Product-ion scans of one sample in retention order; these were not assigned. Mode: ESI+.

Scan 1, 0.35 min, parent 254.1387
over 50% | 219.0961 191.1019 145.0977
15 to 50% | 163.0713 117.0672
up to 15% | 173.0918 115.0516 107.0471 155.0815

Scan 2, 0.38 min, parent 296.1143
over 50% | 96.9222 238.8787 98.9184 114.8926 149.0221
15 to 50% | 116.8902 236.8815 178.9196
up to 15% | 240.0751 214.8414 214.8348 136.9400 138.9384 156.0413 279.1622 156.8770 112.8953 88.0771 164.9371 236.1409 214.8273 184.0146

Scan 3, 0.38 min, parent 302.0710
over 50% | 136.9396 112.8955 137.9430
15 to 50% | 138.9371 219.9458 220.9397 218.9424
up to 15% | 244.7875 170.8529 244.9528 203.9709 202.9688 120.9674 162.0507 96.9228

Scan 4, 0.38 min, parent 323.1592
over 50% | 240.8741 112.8952 98.9189
15 to 50% | 114.8918 166.9498 207.0106 246.7832 323.1570 262.9229 246.9484
up to 15% | 241.0069 248.7784 186.8261 287.1211 265.0336 262.9789 104.9937 202.9710 190.8191 82.9454 57.0705 160.0326

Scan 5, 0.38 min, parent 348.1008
over 50% | 112.8953 114.8925
15 to 50% | 267.0959 158.0264 191.9807 189.9811 184.0958 116.8902 348.0987
up to 15% | 140.0154 167.9617 265.9960 96.9236 166.9487 250.7792 272.8265 125.0180 289.0842 291.0383 150.9819 249.9692 229.0073

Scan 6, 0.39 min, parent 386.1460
over 50% | 112.8945 114.8927 303.9450 138.9376
15 to 50% | 220.9401 268.8278 304.1272 285.9746 302.9427 140.0673 139.9408 246.7814 254.8557 287.9727 386.1465 140.9408 350.9831 221.9439
up to 15% | 270.8290 304.0351 288.8008 120.9652

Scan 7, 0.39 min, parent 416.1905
over 50% | 136.9392 317.9221
15 to 50% | 218.9410 318.9160 316.9189 219.9440 137.9429 234.9162 235.9196 112.8944 138.9378 276.9014 220.9409
up to 15% | 236.9146 333.8965 318.7159 268.8297 334.8915 252.8537

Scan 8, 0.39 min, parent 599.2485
over 50% | 292.8755 599.2556 500.8970 138.9384 112.8946 114.8932 276.8991 434.8352 516.8365 318.9178
15 to 50% | 294.8738 136.9396 320.9151 332.8967 278.8961 220.9404 464.1751 218.9411 316.9196 517.8429 398.9267 300.9434

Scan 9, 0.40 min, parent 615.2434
over 50% | 615.2407 292.8740 294.8742 450.9694 112.8952
15 to 50% | 516.8665 218.9398 136.9391 316.9184 270.8258 516.9813 286.9666 459.0772 318.9154 516.8310 234.9135 532.9777 114.8931 307.0089 284.9715 138.9379 334.8891

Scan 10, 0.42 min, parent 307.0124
over 50% | 307.0130
up to 15% | 220.0666 238.0778 169.0448 139.0345 127.0344 151.0346 141.0501 289.1008 121.0444 70.0402 200.0605

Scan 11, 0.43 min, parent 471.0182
over 50% | 307.0125
15 to 50% | 471.0190
up to 15% | 136.9393 291.0383 389.0152 218.9423 290.9044

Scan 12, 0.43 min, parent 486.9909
over 50% | 307.0126
15 to 50% | 486.9927
up to 15% | 389.0154 136.9391 404.9893 234.9160

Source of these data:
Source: Homo sapiens
Preparation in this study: Serum lipid extraction.
Clinical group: benign multiple sclerosis
Material: serum
Method: LC-QTOF positive mode
Study: Metabolomics Workbench ST000688 - GNPS - Biomarkers for different types of Multiple Scelerosis (MS) (BMS vs SPMS lipidomics)
